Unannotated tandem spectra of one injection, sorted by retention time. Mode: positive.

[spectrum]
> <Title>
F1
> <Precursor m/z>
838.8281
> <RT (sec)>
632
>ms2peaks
'158.962','151' | '173.076','56' | '226.950','999' | '294.940','96' | '362.927','305' | '430.913','255' | '498.907','92' | '566.888','150' | '570.736','40' | '634.878','104' |
'702.866','181' | '770.862','48' | '791.522','53' | '820.537','51' | '821.552','67' | '821.875','39' | '830.727','41' | '835.594','54'

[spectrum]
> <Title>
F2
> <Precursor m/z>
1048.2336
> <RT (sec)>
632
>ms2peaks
'158.961','13' | '200.956','13' | '226.952','67' | '294.944','10' | '337.108','13' | '362.923','14' | '430.912','23' | '796.564','11' | '1019.951','11' | '1023.699','18' |
'1024.710','21' | '1044.659','10' | '1045.254','27' | '1045.761','29' | '1046.129','21' | '1046.266','20' | '1046.705','240' | '1048.233','999'

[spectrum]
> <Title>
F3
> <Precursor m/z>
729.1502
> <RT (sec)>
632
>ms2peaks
'158.966','65' | '226.952','84' | '430.904','64' | '685.434','591' | '686.446','349' | '687.451','111' | '705.470','206' | '705.801','178' | '706.153','920' | '706.360','61' |
'706.488','999' | '706.824','811' | '707.158','345' | '707.491','146' | '725.161','61' | '725.479','99' | '725.819','57' | '727.473','366'

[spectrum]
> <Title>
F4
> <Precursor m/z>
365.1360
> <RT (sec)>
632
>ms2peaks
'90.976','245' | '158.932','6' | '158.965','143' | '159.965','7' | '160.970','7' | '161.016','12' | '195.895','11' | '221.119','12' | '226.951','189' | '227.954','12' |
'243.103','8' | '244.111','12' | '279.143','9' | '284.300','7' | '293.168','7' | '319.130','9' | '363.173','10' | '365.137','999'

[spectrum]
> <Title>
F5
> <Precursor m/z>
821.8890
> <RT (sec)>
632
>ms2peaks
'226.952','249' | '227.963','52' | '294.948','57' | '786.516','59' | '797.548','56' | '802.551','51' | '802.813','85' | '802.888','951' | '803.227','999' | '803.564','497' |
'803.897','212' | '804.039','73' | '804.096','71' | '804.223','90' | '804.563','93' | '818.242','53' | '819.554','50' | '821.896','465'

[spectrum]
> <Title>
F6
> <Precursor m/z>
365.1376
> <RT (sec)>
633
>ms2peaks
'90.977','135' | '91.981','7' | '129.986','7' | '158.963','148' | '159.964','10' | '184.892','7' | '226.953','203' | '227.959','15' | '228.950','7' | '243.097','5' |
'298.970','7' | '363.242','13' | '365.137','999'

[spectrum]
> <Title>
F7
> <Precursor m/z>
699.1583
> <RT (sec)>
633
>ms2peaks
'81.030','194' | '99.077','84' | '158.966','280' | '226.952','999' | '227.954','83' | '247.833','162' | '294.935','104' | '305.872','83' | '306.211','104' | '362.928','258' |
'409.264','134' | '430.912','552' | '447.296','134' | '467.315','80' | '498.907','108' | '554.367','107' | '680.459','93' | '696.142','197'

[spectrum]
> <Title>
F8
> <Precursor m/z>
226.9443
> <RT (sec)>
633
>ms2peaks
'83.078','11' | '90.976','999' | '91.047','11' | '91.980','28' | '126.082','11' | '144.103','44' | '158.965','457' | '159.971','12' | '176.951','11' | '176.975','15' |
'209.195','12' | '212.123','14'

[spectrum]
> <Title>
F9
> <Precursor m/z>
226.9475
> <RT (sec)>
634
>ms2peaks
'90.977','999' | '144.102','17' | '158.964','345' | '159.969','17' | '186.989','12'

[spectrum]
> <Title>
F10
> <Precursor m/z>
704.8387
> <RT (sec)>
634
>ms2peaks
'90.975','89' | '158.963','224' | '226.951','999' | '248.167','57' | '267.181','48' | '362.929','249' | '365.133','171' | '429.288','79' | '430.917','590' | '431.919','77' |
'447.299','84' | '498.900','83' | '554.382','69' | '566.888','159' | '679.462','117' | '698.817','61' | '704.845','72'

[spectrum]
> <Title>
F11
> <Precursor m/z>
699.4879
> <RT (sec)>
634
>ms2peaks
'81.031','99' | '117.090','160' | '158.965','408' | '226.953','999' | '267.178','118' | '313.203','123' | '325.224','97' | '331.212','97' | '362.928','291' | '380.243','97' |
'430.914','263' | '438.292','140' | '467.305','120' | '496.324','135' | '498.904','153' | '566.889','163' | '679.477','104' | '696.471','131'

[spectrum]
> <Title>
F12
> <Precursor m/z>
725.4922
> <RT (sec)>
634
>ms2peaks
'158.963','49' | '216.922','57' | '226.949','56' | '420.895','65' | '685.441','609' | '686.450','288' | '687.450','97' | '705.464','74' | '706.087','51' | '706.151','736' |
'706.488','999' | '706.819','515' | '707.148','215' | '707.412','46' | '707.485','141' | '721.504','40' | '723.530','39' | '725.492','228'

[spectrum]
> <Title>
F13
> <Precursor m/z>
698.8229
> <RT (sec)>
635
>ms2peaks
'99.080','187' | '117.091','176' | '158.964','281' | '215.151','157' | '226.952','809' | '247.829','196' | '267.179','163' | '305.872','245' | '362.923','397' | '409.272','174' |
'430.912','999' | '438.289','189' | '438.794','154' | '496.331','154' | '498.901','260' | '566.879','165' | '634.873','145' | '696.466','213'

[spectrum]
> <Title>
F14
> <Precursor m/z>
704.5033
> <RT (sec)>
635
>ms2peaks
'157.122','77' | '158.966','365' | '215.148','100' | '226.952','999' | '267.168','104' | '313.201','88' | '362.926','441' | '365.136','254' | '380.242','88' | '430.916','759' |
'447.293','76' | '467.815','86' | '498.909','230' | '505.336','129' | '525.855','85' | '545.373','97' | '566.893','153' | '704.496','145'

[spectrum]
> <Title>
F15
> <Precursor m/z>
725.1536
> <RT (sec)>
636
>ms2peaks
'87.043','51' | '90.973','51' | '226.948','129' | '337.108','61' | '685.437','869' | '686.444','305' | '687.442','71' | '705.468','180' | '706.152','851' | '706.404','53' |
'706.485','999' | '706.821','729' | '707.150','276' | '707.484','77' | '707.830','50' | '721.413','56' | '722.483','65' | '725.154','726'

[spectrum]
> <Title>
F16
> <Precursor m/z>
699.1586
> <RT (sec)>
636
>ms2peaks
'117.093','105' | '158.965','446' | '215.144','107' | '226.952','999' | '267.182','105' | '325.219','111' | '362.927','329' | '409.270','116' | '430.915','373' | '438.283','155' |
'438.793','103' | '447.294','208' | '467.306','135' | '496.343','95' | '498.911','115' | '505.335','85' | '680.460','159' | '680.971','92'

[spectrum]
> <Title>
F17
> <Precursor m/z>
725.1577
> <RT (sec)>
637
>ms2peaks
'226.947','59' | '420.884','55' | '430.917','44' | '685.380','73' | '685.439','758' | '686.443','272' | '687.449','104' | '701.829','45' | '705.804','48' | '706.152','921' |
'706.486','954' | '706.820','466' | '707.156','271' | '721.463','41' | '722.524','69' | '723.169','55' | '723.499','91' | '725.155','999'

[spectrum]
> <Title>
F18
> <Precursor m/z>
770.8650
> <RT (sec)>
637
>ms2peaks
'90.976','43' | '158.964','267' | '226.952','999' | '296.993','52' | '298.973','52' | '362.926','330' | '430.918','226' | '498.906','221' | '499.913','46' | '566.887','156' |
'567.895','46' | '634.880','60' | '702.868','59' | '706.132','44' | '749.512','45' | '755.713','48' | '768.280','76' | '769.166','45'

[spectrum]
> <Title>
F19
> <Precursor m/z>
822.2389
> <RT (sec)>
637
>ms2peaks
'158.965','61' | '200.956','63' | '226.951','247' | '306.219','65' | '685.429','88' | '802.219','72' | '802.556','75' | '802.889','754' | '803.225','999' | '803.560','775' |
'803.890','473' | '804.226','174' | '819.040','69' | '819.597','94' | '819.917','81' | '820.227','95' | '820.565','148' | '822.227','859'

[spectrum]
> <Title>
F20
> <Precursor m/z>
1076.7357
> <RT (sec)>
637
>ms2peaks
'153.087','164' | '158.963','284' | '226.951','765' | '329.245','142' | '362.925','192' | '430.910','473' | '566.884','192' | '702.874','156' | '703.903','108' | '770.850','462' |
'1047.733','448' | '1048.253','401' | '1048.718','172' | '1048.759','172' | '1053.226','114' | '1053.589','136' | '1053.729','142' | '1076.738','999'

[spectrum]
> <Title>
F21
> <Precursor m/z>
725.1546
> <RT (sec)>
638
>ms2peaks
'81.035','41' | '226.953','78' | '252.875','38' | '420.888','39' | '680.984','34' | '685.436','671' | '686.440','287' | '687.415','33' | '705.479','78' | '705.801','36' |
'706.150','800' | '706.486','744' | '706.821','399' | '707.154','246' | '707.503','107' | '723.461','35' | '723.504','56' | '725.153','999'

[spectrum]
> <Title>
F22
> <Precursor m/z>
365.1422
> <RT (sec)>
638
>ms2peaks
'90.977','173' | '158.964','142' | '161.023','8' | '162.997','12' | '170.162','6' | '177.023','5' | '226.794','5' | '226.952','176' | '227.953','11' | '230.987','7' |
'252.872','5' | '298.978','5' | '361.374','5' | '362.231','7' | '363.140','7' | '363.208','5' | '363.243','18' | '365.138','999'

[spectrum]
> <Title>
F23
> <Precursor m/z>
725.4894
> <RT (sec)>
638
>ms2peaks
'90.977','39' | '216.925','39' | '226.953','67' | '685.436','547' | '686.439','202' | '687.449','83' | '706.154','600' | '706.362','45' | '706.412','45' | '706.489','681' |
'706.821','428' | '707.155','272' | '707.480','66' | '721.492','40' | '722.492','35' | '723.502','47' | '723.841','49' | '725.494','999'

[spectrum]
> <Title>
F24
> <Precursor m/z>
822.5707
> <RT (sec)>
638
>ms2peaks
'226.949','259' | '230.986','72' | '362.922','99' | '785.518','86' | '786.014','71' | '787.026','79' | '802.893','659' | '803.225','830' | '803.560','601' | '803.910','224' |
'804.229','120' | '820.238','98' | '820.561','210' | '820.624','71' | '820.906','101' | '820.957','108' | '821.051','95' | '822.565','999'

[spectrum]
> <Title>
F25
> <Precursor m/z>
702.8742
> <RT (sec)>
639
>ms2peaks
'87.046','66' | '158.964','204' | '226.952','999' | '267.179','92' | '305.873','81' | '313.198','85' | '325.224','71' | '362.931','238' | '365.136','180' | '380.242','80' |
'389.259','70' | '430.912','338' | '498.897','169' | '505.335','79' | '525.359','91' | '566.888','110' | '699.473','102' | '701.145','73'

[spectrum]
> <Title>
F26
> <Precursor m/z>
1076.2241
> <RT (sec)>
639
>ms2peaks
'158.965','164' | '226.952','724' | '329.241','80' | '362.919','107' | '430.917','238' | '498.891','82' | '702.866','94' | '770.857','129' | '906.849','60' | '1024.257','62' |
'1041.977','82' | '1047.737','166' | '1048.220','218' | '1048.741','75' | '1052.725','80' | '1053.225','86' | '1073.242','74' | '1076.235','999'

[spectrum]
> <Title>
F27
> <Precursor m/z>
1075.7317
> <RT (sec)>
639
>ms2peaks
'226.952','459' | '362.930','62' | '430.912','75' | '498.902','67' | '537.912','42' | '652.967','44' | '702.877','62' | '770.854','78' | '937.731','43' | '1046.666','51' |
'1047.716','69' | '1048.238','47' | '1053.222','122' | '1053.731','49' | '1053.797','42' | '1073.253','56' | '1073.764','131' | '1075.730','999'

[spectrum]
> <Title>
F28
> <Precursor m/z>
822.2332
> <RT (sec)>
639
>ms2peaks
'158.964','64' | '226.950','174' | '620.835','76' | '706.483','76' | '748.518','86' | '785.517','99' | '786.040','76' | '798.561','71' | '802.896','783' | '803.226','964' |
'803.564','627' | '803.901','154' | '804.235','90' | '806.550','104' | '811.539','90' | '820.220','63' | '820.564','143' | '822.231','999'

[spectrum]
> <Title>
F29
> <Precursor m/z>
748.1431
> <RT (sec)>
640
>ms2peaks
'200.956','289' | '226.953','719' | '472.901','184' | '706.510','197' | '706.836','276' | '707.152','174' | '709.385','361' | '709.806','174' | '724.812','999' | '725.150','946' |
'725.491','670' | '725.826','631' | '726.174','388' | '726.484','158' | '744.165','286' | '744.835','618' | '745.176','246' | '746.185','158'

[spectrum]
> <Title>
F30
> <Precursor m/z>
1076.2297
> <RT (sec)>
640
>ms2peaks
'158.965','51' | '226.951','302' | '260.935','46' | '294.940','59' | '362.927','59' | '430.917','185' | '431.920','46' | '498.905','96' | '770.877','63' | '1047.731','153' |
'1048.247','73' | '1048.697','52' | '1052.726','50' | '1053.235','115' | '1059.956','46' | '1073.237','62' | '1074.255','56' | '1076.231','999'

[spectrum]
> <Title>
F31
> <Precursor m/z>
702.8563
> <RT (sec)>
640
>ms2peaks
'81.033','76' | '90.979','113' | '117.091','103' | '158.965','330' | '226.952','999' | '228.960','65' | '267.177','88' | '305.874','101' | '362.928','269' | '365.139','119' |
'430.916','524' | '438.284','91' | '467.808','61' | '496.842','55' | '498.906','127' | '698.950','83' | '699.473','126' | '699.963','106'

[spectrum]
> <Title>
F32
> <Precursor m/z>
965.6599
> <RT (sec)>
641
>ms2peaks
'158.965','240' | '217.053','147' | '226.954','999' | '312.162','150' | '362.929','164' | '446.973','116' | '472.928','116' | '649.433','116' | '828.855','161' | '907.598','130' |
'931.124','209' | '931.621','144' | '942.615','116' | '943.675','181' | '961.058','137' | '961.642','400' | '962.176','147' | '965.662','575'

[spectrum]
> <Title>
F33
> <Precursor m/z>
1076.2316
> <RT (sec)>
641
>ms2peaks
'158.964','35' | '226.952','317' | '247.946','26' | '362.929','108' | '430.911','68' | '498.893','27' | '702.867','37' | '770.850','67' | '823.546','27' | '906.833','30' |
'1047.728','37' | '1048.241','40' | '1048.750','27' | '1053.732','47' | '1073.230','34' | '1073.749','48' | '1074.249','29' | '1076.233','999'

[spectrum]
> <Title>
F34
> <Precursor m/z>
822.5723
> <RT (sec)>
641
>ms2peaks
'179.155','54' | '226.953','294' | '430.916','99' | '507.907','54' | '563.386','55' | '785.528','80' | '786.000','77' | '802.903','416' | '803.229','642' | '803.566','498' |
'803.895','204' | '804.232','202' | '804.564','73' | '819.897','65' | '820.590','73' | '820.700','54' | '821.067','181' | '822.573','999'

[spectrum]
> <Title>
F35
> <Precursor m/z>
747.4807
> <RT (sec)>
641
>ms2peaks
'90.977','204' | '135.004','184' | '158.964','289' | '200.953','266' | '226.953','404' | '336.924','187' | '472.908','273' | '706.468','283' | '709.382','289' | '724.827','818' |
'725.154','999' | '725.494','631' | '725.834','789' | '726.174','710' | '726.503','404' | '744.502','227' | '744.843','545' | '747.491','473'

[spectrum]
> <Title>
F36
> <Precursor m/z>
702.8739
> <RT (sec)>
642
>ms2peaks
'90.978','67' | '158.965','462' | '226.953','999' | '230.980','66' | '362.926','257' | '365.137','87' | '366.139','67' | '430.914','581' | '431.920','81' | '438.285','88' |
'438.798','69' | '467.813','163' | '498.899','140' | '503.323','74' | '566.886','127' | '699.468','201' | '699.973','78' | '701.144','151'

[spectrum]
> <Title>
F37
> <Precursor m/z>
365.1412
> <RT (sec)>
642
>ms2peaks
'90.977','150' | '145.029','10' | '158.965','199' | '159.965','11' | '161.025','7' | '176.192','9' | '179.102','7' | '200.973','9' | '226.951','168' | '227.951','19' |
'230.989','12' | '243.101','26' | '299.007','8' | '307.688','8' | '322.968','11' | '363.166','14' | '363.246','24' | '365.137','999'

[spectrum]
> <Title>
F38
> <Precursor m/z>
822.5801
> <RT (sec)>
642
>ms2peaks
'90.978','56' | '158.964','107' | '216.922','77' | '226.955','243' | '699.484','57' | '706.173','82' | '799.209','58' | '802.894','459' | '803.148','55' | '803.223','308' |
'803.562','251' | '803.898','108' | '804.225','152' | '807.330','56' | '819.047','80' | '820.563','63' | '821.060','125' | '822.570','999'

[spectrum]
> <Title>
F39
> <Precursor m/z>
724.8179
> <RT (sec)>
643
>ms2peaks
'87.046','29' | '226.950','40' | '315.963','22' | '685.437','197' | '686.444','131' | '687.439','20' | '687.464','19' | '705.461','21' | '705.811','19' | '706.153','137' |
'706.483','78' | '706.819','100' | '707.151','43' | '721.518','59' | '722.505','26' | '723.164','62' | '724.819','999'

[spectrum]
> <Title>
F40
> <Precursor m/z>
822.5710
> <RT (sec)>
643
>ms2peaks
'156.140','50' | '158.963','41' | '226.954','265' | '352.898','41' | '362.928','93' | '785.512','47' | '787.512','56' | '802.895','375' | '803.229','407' | '803.566','447' |
'803.897','112' | '804.227','64' | '806.878','42' | '813.136','42' | '819.188','44' | '819.938','47' | '820.568','133' | '822.572','999'

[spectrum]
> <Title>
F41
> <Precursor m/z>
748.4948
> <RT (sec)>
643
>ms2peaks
'90.976','144' | '158.962','465' | '200.957','138' | '226.954','224' | '407.153','135' | '430.916','187' | '706.160','158' | '709.383','336' | '724.817','778' | '725.150','853' |
'725.493','999' | '725.840','821' | '726.174','522' | '726.502','399' | '744.502','390' | '744.853','155' | '745.075','169' | '745.122','161'

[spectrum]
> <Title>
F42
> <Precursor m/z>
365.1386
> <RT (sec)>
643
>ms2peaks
'90.977','226' | '91.980','9' | '92.986','5' | '158.965','120' | '160.971','8' | '163.000','18' | '217.163','7' | '226.951','206' | '227.960','16' | '228.024','8' |
'233.081','5' | '298.982','14' | '300.013','5' | '325.355','7' | '363.248','12' | '365.137','999'

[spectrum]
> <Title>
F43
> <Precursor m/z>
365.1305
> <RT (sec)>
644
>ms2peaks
'90.977','840' | '129.989','27' | '158.965','846' | '162.996','40' | '217.048','30' | '223.093','57' | '226.952','999' | '227.949','41' | '229.066','26' | '230.995','34' |
'243.100','82' | '265.949','41' | '345.224','25' | '363.251','86'

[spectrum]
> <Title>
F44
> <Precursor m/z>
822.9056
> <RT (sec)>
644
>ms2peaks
'158.964','104' | '226.953','268' | '243.945','59' | '358.199','62' | '430.908','65' | '685.436','65' | '713.456','59' | '802.892','314' | '803.223','558' | '803.559','228' |
'803.893','211' | '804.553','61' | '820.139','76' | '820.247','70' | '820.562','98' | '820.743','61' | '821.388','77' | '822.907','999'

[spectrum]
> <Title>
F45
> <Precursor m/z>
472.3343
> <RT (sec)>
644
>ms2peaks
'129.985','214' | '132.985','165' | '158.963','296' | '161.018','186' | '191.037','186' | '200.035','207' | '200.992','186' | '265.965','324' | '268.959','476' | '336.925','234' |
'337.109','399' | '402.943','200' | '404.924','172' | '431.279','200' | '469.323','296' | '469.384','282' | '470.278','220' | '472.334','999'

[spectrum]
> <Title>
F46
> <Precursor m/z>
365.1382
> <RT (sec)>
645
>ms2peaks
'90.977','170' | '101.069','7' | '139.074','8' | '158.937','6' | '158.964','179' | '161.019','12' | '163.000','8' | '192.220','9' | '226.952','230' | '227.952','11' |
'243.239','10' | '275.133','9' | '319.058','7' | '319.380','10' | '362.246','13' | '363.205','9' | '363.245','10' | '365.136','999'

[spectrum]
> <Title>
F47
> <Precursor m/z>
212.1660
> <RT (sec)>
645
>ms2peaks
'84.081','36' | '114.127','31' | '123.116','33' | '130.087','999' | '131.092','111' | '153.161','41' | '170.189','35' | '212.163','373'

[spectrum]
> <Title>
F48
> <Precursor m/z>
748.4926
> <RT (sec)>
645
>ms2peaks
'158.963','149' | '226.953','369' | '270.977','70' | '316.214','87' | '706.482','76' | '724.818','389' | '725.156','346' | '725.492','999' | '725.828','402' | '726.176','225' |
'726.499','155' | '726.845','80' | '730.168','105' | '734.328','77' | '744.496','99' | '745.455','83' | '745.538','83' | '748.499','161'

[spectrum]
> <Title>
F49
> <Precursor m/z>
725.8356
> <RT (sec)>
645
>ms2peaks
'175.130','18' | '226.950','19' | '685.438','182' | '686.442','82' | '705.476','19' | '705.808','16' | '706.149','57' | '706.480','45' | '706.818','33' | '707.154','23' |
'719.071','14' | '723.162','20' | '723.500','20' | '723.844','33' | '723.991','17' | '724.180','28' | '724.242','15' | '725.833','999'

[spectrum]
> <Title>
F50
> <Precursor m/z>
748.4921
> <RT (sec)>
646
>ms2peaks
'226.955','363' | '294.940','81' | '430.905','81' | '709.365','102' | '724.826','550' | '725.150','791' | '725.501','999' | '725.596','109' | '725.837','916' | '726.169','821' |
'726.510','469' | '726.670','79' | '726.828','95' | '744.493','203' | '744.839','264' | '745.176','173' | '746.587','93' | '748.502','257'

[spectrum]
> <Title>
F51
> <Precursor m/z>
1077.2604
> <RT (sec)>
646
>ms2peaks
'87.044','66' | '132.988','55' | '158.963','181' | '226.953','534' | '227.957','51' | '352.903','55' | '362.924','179' | '430.916','159' | '770.864','86' | '838.844','86' |
'938.755','49' | '1009.715','49' | '1043.282','51' | '1052.732','60' | '1053.240','52' | '1074.394','77' | '1075.729','999' | '1077.245','974'

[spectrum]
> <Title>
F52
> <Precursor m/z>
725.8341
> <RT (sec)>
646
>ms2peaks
'226.950','26' | '248.168','14' | '387.241','11' | '658.971','10' | '685.438','153' | '686.439','62' | '704.478','10' | '706.152','30' | '706.490','21' | '706.821','12' |
'720.273','10' | '722.535','11' | '723.485','15' | '723.848','11' | '723.995','10' | '724.184','22' | '724.267','10' | '725.832','999'

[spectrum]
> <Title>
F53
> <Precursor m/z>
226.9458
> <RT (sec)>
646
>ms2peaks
'87.041','10' | '90.977','999' | '111.117','29' | '144.100','18' | '146.039','12' | '158.964','321' | '182.082','10' | '184.987','11'

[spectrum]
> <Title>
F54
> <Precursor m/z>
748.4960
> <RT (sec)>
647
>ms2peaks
'158.964','49' | '226.952','194' | '243.941','60' | '362.932','62' | '437.192','61' | '498.899','59' | '711.380','68' | '724.822','262' | '725.166','159' | '725.501','860' |
'725.835','999' | '726.173','324' | '726.503','335' | '744.835','91' | '745.177','70' | '745.517','104' | '745.643','52' | '748.495','81'

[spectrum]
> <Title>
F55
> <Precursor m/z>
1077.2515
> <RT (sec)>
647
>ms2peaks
'158.964','128' | '177.014','46' | '226.951','521' | '362.926','88' | '430.876','37' | '430.920','141' | '482.051','43' | '498.901','64' | '533.021','42' | '634.880','62' |
'716.091','37' | '770.842','56' | '1046.704','54' | '1047.725','37' | '1053.750','45' | '1075.493','41' | '1075.728','649' | '1077.251','999'

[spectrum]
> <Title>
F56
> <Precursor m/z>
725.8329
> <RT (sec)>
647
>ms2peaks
'226.954','9' | '371.247','8' | '505.335','10' | '619.408','9' | '685.439','106' | '686.440','68' | '699.962','9' | '706.144','13' | '706.479','13' | '706.828','9' |
'723.417','10' | '723.499','20' | '723.841','11' | '724.002','11' | '724.177','14' | '724.239','13' | '724.276','12' | '725.832','999'

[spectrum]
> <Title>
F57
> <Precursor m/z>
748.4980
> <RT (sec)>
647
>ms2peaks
'90.976','74' | '205.047','65' | '226.950','235' | '310.863','66' | '362.913','85' | '709.374','124' | '724.832','176' | '725.164','176' | '725.497','999' | '725.832','788' |
'725.900','72' | '726.167','627' | '726.485','211' | '726.842','83' | '727.165','79' | '744.488','114' | '745.182','118' | '745.491','98'

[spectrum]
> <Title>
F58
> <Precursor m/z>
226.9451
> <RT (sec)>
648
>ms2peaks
'90.976','999' | '91.982','18' | '108.989','18' | '158.964','276' | '184.203','19'

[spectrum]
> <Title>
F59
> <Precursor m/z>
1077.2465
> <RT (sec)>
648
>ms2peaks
'226.951','269' | '265.956','30' | '271.154','29' | '294.935','43' | '337.106','34' | '362.929','133' | '420.889','31' | '430.911','100' | '566.888','64' | '634.871','32' |
'760.770','32' | '770.855','47' | '1047.757','36' | '1053.235','31' | '1053.738','50' | '1074.282','50' | '1075.724','388' | '1077.249','999'

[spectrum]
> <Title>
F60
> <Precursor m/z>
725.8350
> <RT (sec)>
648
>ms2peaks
'87.043','9' | '117.091','8' | '186.125','10' | '226.949','10' | '247.834','10' | '325.217','15' | '362.943','8' | '525.348','11' | '685.437','83' | '686.439','35' |
'706.142','9' | '706.485','16' | '706.812','16' | '723.763','8' | '723.839','21' | '724.002','13' | '724.169','15' | '725.833','999'

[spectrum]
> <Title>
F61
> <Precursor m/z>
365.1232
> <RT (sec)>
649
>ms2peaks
'90.977','999' | '157.873','48' | '158.964','773' | '159.046','33' | '162.996','30' | '177.085','31' | '226.950','983' | '227.967','55' | '243.098','133' | '249.143','43' |
'339.738','54'

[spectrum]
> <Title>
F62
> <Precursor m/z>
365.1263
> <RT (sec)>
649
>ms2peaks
'81.881','31' | '86.063','33' | '90.977','722' | '99.029','28' | '158.940','51' | '158.963','676' | '160.967','42' | '161.017','45' | '176.979','26' | '207.209','34' |
'226.919','36' | '226.952','999' | '227.959','25' | '228.957','75' | '243.099','41' | '291.763','32' | '363.256','65' | '363.324','25'

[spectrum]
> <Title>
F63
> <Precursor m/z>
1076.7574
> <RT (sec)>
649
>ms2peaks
'158.963','64' | '226.952','215' | '243.946','30' | '255.226','28' | '337.102','32' | '362.923','89' | '430.915','122' | '447.912','40' | '498.910','38' | '566.876','28' |
'667.055','28' | '702.862','40' | '770.840','57' | '964.556','30' | '1053.751','31' | '1073.236','34' | '1074.262','33' | '1076.747','999'

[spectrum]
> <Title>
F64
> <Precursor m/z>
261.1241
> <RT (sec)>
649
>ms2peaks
'83.937','813' | '90.977','999' | '125.035','418' | '128.063','465' | '144.985','883' | '161.102','813' | '164.071','604' | '214.066','395' | '219.110','465' | '259.129','511'

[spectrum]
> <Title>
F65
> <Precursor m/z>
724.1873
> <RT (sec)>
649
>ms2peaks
'226.948','122' | '305.874','139' | '505.336','193' | '561.357','115' | '685.433','999' | '686.445','350' | '687.441','126' | '706.491','103' | '710.159','139' | '721.005','122' |
'721.145','115' | '721.505','159' | '721.708','122' | '724.180','143'

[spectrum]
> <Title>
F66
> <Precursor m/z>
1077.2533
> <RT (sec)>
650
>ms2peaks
'226.952','249' | '298.969','32' | '362.926','89' | '394.915','21' | '430.913','79' | '431.915','29' | '498.904','38' | '634.861','31' | '702.864','23' | '906.811','33' |
'1008.815','31' | '1046.718','24' | '1047.196','25' | '1059.022','23' | '1073.755','22' | '1074.766','38' | '1075.723','219' | '1077.250','999'

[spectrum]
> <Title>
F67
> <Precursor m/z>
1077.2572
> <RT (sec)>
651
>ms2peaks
'158.964','40' | '226.951','215' | '337.112','54' | '362.927','50' | '430.919','50' | '566.890','31' | '636.964','25' | '770.840','61' | '771.867','19' | '906.845','25' |
'938.735','19' | '953.643','19' | '1006.821','20' | '1074.261','20' | '1074.777','21' | '1075.249','27' | '1075.728','115' | '1077.253','999'

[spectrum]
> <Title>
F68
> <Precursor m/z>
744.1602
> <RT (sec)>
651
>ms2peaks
'158.963','163' | '162.998','70' | '226.951','396' | '270.987','70' | '273.182','64' | '336.928','84' | '369.222','67' | '430.900','67' | '724.821','103' | '725.152','188' |
'725.496','883' | '725.831','999' | '726.099','111' | '726.168','536' | '726.504','227' | '741.519','147' | '742.515','111' | '744.160','603'

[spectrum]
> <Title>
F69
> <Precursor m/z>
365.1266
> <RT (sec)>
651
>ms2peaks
'90.976','961' | '129.988','64' | '158.963','999' | '159.967','53' | '163.074','49' | '222.963','37' | '226.908','55' | '226.950','957' | '227.040','43' | '227.951','50' |
'228.958','74' | '233.098','45' | '243.100','72' | '249.145','35' | '250.139','35' | '296.991','58' | '363.174','115' | '363.248','93'

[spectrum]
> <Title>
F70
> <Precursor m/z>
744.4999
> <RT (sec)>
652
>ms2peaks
'150.125','155' | '158.968','105' | '200.949','73' | '226.953','259' | '265.962','76' | '268.958','134' | '540.902','78' | '608.872','76' | '725.497','821' | '725.833','839' |
'726.167','728' | '726.267','81' | '726.507','307' | '726.839','158' | '741.494','141' | '741.567','75' | '742.513','88' | '744.497','999'

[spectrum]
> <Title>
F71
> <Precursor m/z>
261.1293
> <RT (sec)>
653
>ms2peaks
'148.084','13' | '164.075','14' | '219.119','14' | '261.131','999'

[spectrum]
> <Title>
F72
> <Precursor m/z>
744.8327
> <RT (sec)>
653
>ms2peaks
'158.963','64' | '226.950','176' | '227.957','41' | '343.205','45' | '371.241','62' | '430.909','54' | '701.502','43' | '725.165','75' | '725.496','999' | '725.762','51' |
'725.833','866' | '726.168','299' | '726.500','206' | '726.845','81' | '727.175','71' | '741.521','43' | '742.840','48' | '744.841','515'

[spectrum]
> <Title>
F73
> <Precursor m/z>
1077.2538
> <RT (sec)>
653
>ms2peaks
'158.964','66' | '226.948','238' | '243.942','21' | '294.941','36' | '362.923','72' | '369.907','20' | '399.252','20' | '430.914','49' | '469.915','19' | '498.904','37' |
'770.844','27' | '770.892','40' | '795.548','20' | '900.345','18' | '1067.986','21' | '1074.773','20' | '1075.716','87' | '1077.251','999'

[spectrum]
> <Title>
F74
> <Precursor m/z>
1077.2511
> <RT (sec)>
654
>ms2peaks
'158.964','43' | '216.924','26' | '226.949','209' | '294.931','22' | '329.149','23' | '362.890','21' | '362.927','64' | '430.914','87' | '498.900','43' | '605.915','22' |
'634.873','37' | '770.842','51' | '906.825','21' | '943.818','21' | '1074.784','32' | '1075.277','30' | '1075.718','78' | '1077.254','999'

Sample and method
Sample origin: Homo sapiens
Mass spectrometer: maXis
Material: feces
Data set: Danone fermentation study
Accession: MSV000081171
